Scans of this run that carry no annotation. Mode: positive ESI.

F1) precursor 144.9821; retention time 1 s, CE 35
strong (>30%): 103.9634
weak (<5%): 100.0916 104.9831

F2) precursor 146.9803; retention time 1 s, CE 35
strong (>30%): 105.9758

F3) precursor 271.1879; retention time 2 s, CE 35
strong (>30%): 113.0041 139.1008 139.9281 149.0555 171.0223 182.9864 187.1122 197.2526 203.1069 215.2706 225.1478 239.2328 239.9953 253.2724

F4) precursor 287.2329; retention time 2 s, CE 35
strong (>30%): 132.0782 200.1773 241.2670
medium (5-30%): 97.1055 130.0121 133.9807 151.1867 182.2220 213.0041 228.2443 229.1166 242.2391 246.1439 269.2476

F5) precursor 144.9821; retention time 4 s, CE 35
strong (>30%): 103.9244
weak (<5%): 99.9906 104.9935

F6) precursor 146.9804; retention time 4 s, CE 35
strong (>30%): 106.0270

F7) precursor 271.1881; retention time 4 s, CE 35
strong (>30%): 112.9109 197.1219 213.2368 229.8734 233.0010 253.1280 254.2661 258.9615
medium (5-30%): 101.0177 123.1436 135.1004 140.1707 203.0640 215.0368

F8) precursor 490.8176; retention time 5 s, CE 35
strong (>30%): 449.7871
medium (5-30%): 467.5040
weak (<5%): 473.4256

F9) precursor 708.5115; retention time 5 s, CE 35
strong (>30%): 663.3517
medium (5-30%): 607.2359 662.7410
weak (<5%): 623.8146 659.1683 677.2429

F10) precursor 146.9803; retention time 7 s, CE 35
strong (>30%): 105.8932

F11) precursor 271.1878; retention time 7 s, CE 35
strong (>30%): 239.9753 253.2962
medium (5-30%): 97.1183 112.9300 135.0709 143.9837 203.0867 212.1408 215.1643 226.2027 227.0015 237.2175 250.7977 269.1698

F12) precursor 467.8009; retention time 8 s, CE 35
strong (>30%): 449.8398

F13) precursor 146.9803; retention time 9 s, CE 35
strong (>30%): 105.8646

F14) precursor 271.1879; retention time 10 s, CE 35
strong (>30%): 113.0384 135.1182 159.1499 227.2274 233.0033 243.2966 252.8282
medium (5-30%): 122.9852 132.9591 165.1684 205.1752 215.2184 235.0167 254.1019

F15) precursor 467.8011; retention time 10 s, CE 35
strong (>30%): 449.8109

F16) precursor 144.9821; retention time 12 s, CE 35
strong (>30%): 103.9434
weak (<5%): 105.0144

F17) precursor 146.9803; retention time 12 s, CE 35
strong (>30%): 105.8994

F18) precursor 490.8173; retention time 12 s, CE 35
strong (>30%): 449.8557
medium (5-30%): 467.4908

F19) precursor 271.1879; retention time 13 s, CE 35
strong (>30%): 113.0520 196.9095 230.2168 250.7395 253.2160
medium (5-30%): 137.0187 169.1435 175.2117 185.8619 203.2186 229.1742 232.9991
weak (<5%): 225.1051 234.8847

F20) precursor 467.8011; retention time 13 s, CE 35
strong (>30%): 449.8437

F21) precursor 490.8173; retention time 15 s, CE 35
strong (>30%): 449.7980
medium (5-30%): 467.6189
weak (<5%): 466.8359

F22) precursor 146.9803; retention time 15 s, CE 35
strong (>30%): 105.9324

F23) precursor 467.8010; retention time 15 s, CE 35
strong (>30%): 449.7703

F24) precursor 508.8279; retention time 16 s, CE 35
strong (>30%): 467.4875
medium (5-30%): 373.3082 449.7008 462.7109 477.5537 490.3455
weak (<5%): 378.4449 379.1920 380.2254 389.3607 445.3979 468.3371 473.3535 481.1312

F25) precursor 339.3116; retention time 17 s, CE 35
strong (>30%): 210.1879 280.2528
medium (5-30%): 252.2768
weak (<5%): 211.2682

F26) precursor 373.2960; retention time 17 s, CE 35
strong (>30%): 314.2699
medium (5-30%): 244.2112 286.3489

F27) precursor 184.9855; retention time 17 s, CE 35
strong (>30%): 140.9977 143.9189
weak (<5%): 140.1380

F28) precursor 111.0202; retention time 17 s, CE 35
strong (>30%): 90.6064
medium (5-30%): 99.3379

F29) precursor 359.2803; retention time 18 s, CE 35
strong (>30%): 244.1895 300.2617
medium (5-30%): 272.3284
weak (<5%): 317.8694 349.8692

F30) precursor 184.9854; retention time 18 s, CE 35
strong (>30%): 141.0212 143.9763
medium (5-30%): 140.1749 141.9492 143.0905 144.9227
weak (<5%): 162.0062 176.2297

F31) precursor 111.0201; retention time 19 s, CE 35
strong (>30%): 90.5567
medium (5-30%): 99.3994

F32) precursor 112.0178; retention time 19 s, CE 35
strong (>30%): 70.9247 98.0618 100.8779

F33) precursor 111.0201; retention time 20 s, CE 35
strong (>30%): 89.3702 90.5164 99.4469
medium (5-30%): 91.5293 98.3088 100.4815
weak (<5%): 87.6109

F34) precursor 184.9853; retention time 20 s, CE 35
strong (>30%): 140.9401 143.9291
weak (<5%): 176.2102

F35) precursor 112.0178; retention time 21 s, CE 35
strong (>30%): 71.0070 109.0028
medium (5-30%): 67.9297 83.9001 96.0381 103.0463

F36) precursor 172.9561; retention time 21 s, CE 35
strong (>30%): 131.9581

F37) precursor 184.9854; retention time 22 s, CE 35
strong (>30%): 140.9758 143.0285 143.9499
medium (5-30%): 140.0410 141.9987 144.9372
weak (<5%): 139.0855 161.8831 176.1465

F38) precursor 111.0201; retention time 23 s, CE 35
strong (>30%): 88.1137
weak (<5%): 67.0780 91.9905 108.9089

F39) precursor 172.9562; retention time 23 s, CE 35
strong (>30%): 131.9395

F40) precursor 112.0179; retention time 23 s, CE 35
strong (>30%): 91.6260
medium (5-30%): 90.9860 100.2526

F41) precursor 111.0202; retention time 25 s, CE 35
strong (>30%): 89.9128
medium (5-30%): 87.9711

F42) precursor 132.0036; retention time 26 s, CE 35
strong (>30%): 88.0026
medium (5-30%): 103.9573 110.9275
weak (<5%): 91.0621 113.9994

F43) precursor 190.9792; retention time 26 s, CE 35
strong (>30%): 149.9284

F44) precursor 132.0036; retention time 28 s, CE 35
strong (>30%): 87.9568
medium (5-30%): 90.8972 104.0407 111.0172
weak (<5%): 86.0227 114.0127 122.0866

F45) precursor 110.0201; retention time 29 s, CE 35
strong (>30%): 89.9052 90.6299
medium (5-30%): 98.8303 99.4751

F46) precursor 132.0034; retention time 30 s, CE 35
strong (>30%): 87.9188
medium (5-30%): 104.0847 110.9980
weak (<5%): 90.9237 119.9658

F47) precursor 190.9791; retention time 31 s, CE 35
strong (>30%): 149.9170

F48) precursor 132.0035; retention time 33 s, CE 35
strong (>30%): 87.9182
medium (5-30%): 103.9938 110.9911
weak (<5%): 90.9462 113.9732 119.9845 129.0311

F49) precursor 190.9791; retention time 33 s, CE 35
strong (>30%): 149.9056

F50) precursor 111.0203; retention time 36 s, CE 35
strong (>30%): 66.9474 69.0930 91.1021 107.8866
medium (5-30%): 69.9968 79.0731 83.9480 93.0656 103.8869

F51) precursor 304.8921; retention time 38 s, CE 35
strong (>30%): 259.0015 263.8195
medium (5-30%): 276.7375 281.6893

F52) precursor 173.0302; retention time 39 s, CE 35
strong (>30%): 132.0040
weak (<5%): 127.0026 143.0374 149.8513

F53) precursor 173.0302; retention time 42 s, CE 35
strong (>30%): 131.9887
weak (<5%): 126.9432 143.0034 149.9590

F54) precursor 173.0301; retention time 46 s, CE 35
strong (>30%): 131.9897
weak (<5%): 126.9684 142.9256 149.9203

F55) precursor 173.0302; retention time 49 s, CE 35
strong (>30%): 131.9996
weak (<5%): 127.0644 142.9570 149.9738

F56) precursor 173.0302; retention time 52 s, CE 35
strong (>30%): 131.9706
weak (<5%): 126.9287 142.9662 149.9601

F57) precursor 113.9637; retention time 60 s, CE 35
strong (>30%): 73.0251
medium (5-30%): 72.0213 79.0185 83.9369 84.9627 96.9906
weak (<5%): 51.9775 57.9568 69.0774 85.9789 99.0873

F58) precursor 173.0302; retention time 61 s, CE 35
strong (>30%): 131.9720
medium (5-30%): 126.9329 142.9583
weak (<5%): 149.9580

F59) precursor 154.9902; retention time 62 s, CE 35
strong (>30%): 96.9981 113.9187
medium (5-30%): 93.0046 110.8704
weak (<5%): 102.9635 126.0294 128.9245 134.1213 146.0318

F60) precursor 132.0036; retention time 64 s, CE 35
strong (>30%): 88.0657 103.9947
medium (5-30%): 110.9216 113.9769
weak (<5%): 90.9441

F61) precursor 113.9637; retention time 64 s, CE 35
strong (>30%): 72.9121
medium (5-30%): 68.0046 84.0111 86.0005 88.9973 95.9774 105.0517
weak (<5%): 52.0568 66.9721 70.0398 71.0033 86.9425

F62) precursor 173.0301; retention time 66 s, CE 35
strong (>30%): 131.9935
medium (5-30%): 126.9970 143.0158
weak (<5%): 128.9462 149.8888

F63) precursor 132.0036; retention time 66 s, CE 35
strong (>30%): 88.0133
medium (5-30%): 103.9593 110.9378 113.9853
weak (<5%): 90.9639 119.8680

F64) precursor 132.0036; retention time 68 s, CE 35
strong (>30%): 88.0555 103.9437
medium (5-30%): 111.0844
weak (<5%): 91.0104 113.9063 119.9286

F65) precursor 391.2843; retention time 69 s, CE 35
strong (>30%): 149.0919 279.0973
medium (5-30%): 167.0319 260.0527 260.7346 349.7983
weak (<5%): 372.6827

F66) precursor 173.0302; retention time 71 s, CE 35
strong (>30%): 132.0127
medium (5-30%): 127.0267 142.9127
weak (<5%): 129.0548 150.0151

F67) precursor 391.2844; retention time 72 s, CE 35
strong (>30%): 149.0710 279.0294
medium (5-30%): 167.0475 260.0830 260.7677 349.8243
weak (<5%): 372.9406 382.0303

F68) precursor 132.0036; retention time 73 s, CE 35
strong (>30%): 87.9847
medium (5-30%): 104.0092 111.0138 114.0014
weak (<5%): 90.9970 119.9350

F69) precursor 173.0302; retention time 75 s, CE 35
strong (>30%): 131.9724
medium (5-30%): 127.0060 143.0318
weak (<5%): 149.9788

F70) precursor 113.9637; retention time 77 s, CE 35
strong (>30%): 72.9943
medium (5-30%): 56.0311 73.9780 84.0215 85.0345 86.0923 96.1248 97.0189 105.0459
weak (<5%): 68.0501 70.0657

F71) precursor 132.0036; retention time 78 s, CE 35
strong (>30%): 88.0614
medium (5-30%): 103.9509 113.9388
weak (<5%): 90.9608 111.0474 119.9102

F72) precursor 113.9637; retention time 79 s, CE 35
strong (>30%): 72.9549
medium (5-30%): 55.9630 69.9767 72.0568 84.0156 96.1138 97.0495 105.0444
weak (<5%): 73.9651 87.0444

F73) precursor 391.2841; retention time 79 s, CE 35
strong (>30%): 149.0194 278.8723
medium (5-30%): 167.0865 260.1632 260.9324 349.8796
weak (<5%): 338.2271 372.7745

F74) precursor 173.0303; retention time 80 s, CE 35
strong (>30%): 131.9725
medium (5-30%): 127.0387
weak (<5%): 142.9514 149.9264

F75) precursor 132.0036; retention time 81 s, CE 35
strong (>30%): 87.9959 104.0256
medium (5-30%): 110.9464 114.0516
weak (<5%): 85.9903 90.9437 119.8914 121.9337

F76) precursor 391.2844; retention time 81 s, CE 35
strong (>30%): 149.0904 278.9676
medium (5-30%): 167.0164 349.8920
weak (<5%): 261.2996 278.2776 310.0549 349.2208 373.2390

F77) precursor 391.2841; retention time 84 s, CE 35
strong (>30%): 149.0958 279.0148
medium (5-30%): 167.0593 259.9525 260.7567 349.8357
weak (<5%): 380.0926

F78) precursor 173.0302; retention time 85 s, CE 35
strong (>30%): 131.9954
weak (<5%): 127.0621 150.0447

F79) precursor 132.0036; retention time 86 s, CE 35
strong (>30%): 88.0200 104.0392
medium (5-30%): 110.9607 114.0619
weak (<5%): 91.0317

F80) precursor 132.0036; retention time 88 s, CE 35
strong (>30%): 88.0383
medium (5-30%): 103.9784 110.9774 113.9908
weak (<5%): 90.9214 119.8491 121.9979

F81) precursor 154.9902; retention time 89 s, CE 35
strong (>30%): 113.9476
medium (5-30%): 97.0616 110.9978
weak (<5%): 93.0689 103.0217 108.9879 125.9765 129.0009 146.0836

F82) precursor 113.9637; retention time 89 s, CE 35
strong (>30%): 56.0086 83.9854 95.9876 97.0510 102.9099 105.0514
medium (5-30%): 69.0905 71.0265 74.0077 79.0940 83.1013 85.0650 85.9579 100.0596

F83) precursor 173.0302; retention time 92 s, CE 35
strong (>30%): 131.9928
medium (5-30%): 130.9030
weak (<5%): 133.0520 149.8768 163.8794

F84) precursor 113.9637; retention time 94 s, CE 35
strong (>30%): 92.8746
medium (5-30%): 82.8891 86.1030 96.9103 99.0281 100.1011 105.0584
weak (<5%): 52.0507 70.0207

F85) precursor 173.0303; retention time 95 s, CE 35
strong (>30%): 132.0283
medium (5-30%): 130.9086
weak (<5%): 132.9962 149.9172 154.9917 163.8176

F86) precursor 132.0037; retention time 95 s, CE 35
strong (>30%): 87.9715 103.9732
medium (5-30%): 111.0483 114.0260 119.8449
weak (<5%): 90.9495

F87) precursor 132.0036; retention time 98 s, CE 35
strong (>30%): 88.0829 104.0013
medium (5-30%): 91.0145 110.8469 119.9743
weak (<5%): 113.9914 121.9873

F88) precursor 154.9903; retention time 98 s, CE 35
strong (>30%): 114.0149
medium (5-30%): 93.0103 97.0252 110.9051
weak (<5%): 109.0155 126.0293 146.0342

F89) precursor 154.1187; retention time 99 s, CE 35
strong (>30%): 109.9109 112.9989
medium (5-30%): 68.9042 91.9898 112.0816 114.0052 126.0402 131.0121 144.9819
weak (<5%): 83.0316 91.0473 93.8795 111.1013 125.0142

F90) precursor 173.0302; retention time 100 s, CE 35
strong (>30%): 132.0310
medium (5-30%): 131.0388
weak (<5%): 133.0008 149.9458 163.9910

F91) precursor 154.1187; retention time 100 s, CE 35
strong (>30%): 109.9466 112.9809
medium (5-30%): 68.9960 90.9926 92.0453 111.0535 113.9812 126.1371 130.9992 134.0317 144.9619
weak (<5%): 125.0590 141.9162

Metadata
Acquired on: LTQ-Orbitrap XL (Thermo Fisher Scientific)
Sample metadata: a blank or control run
Data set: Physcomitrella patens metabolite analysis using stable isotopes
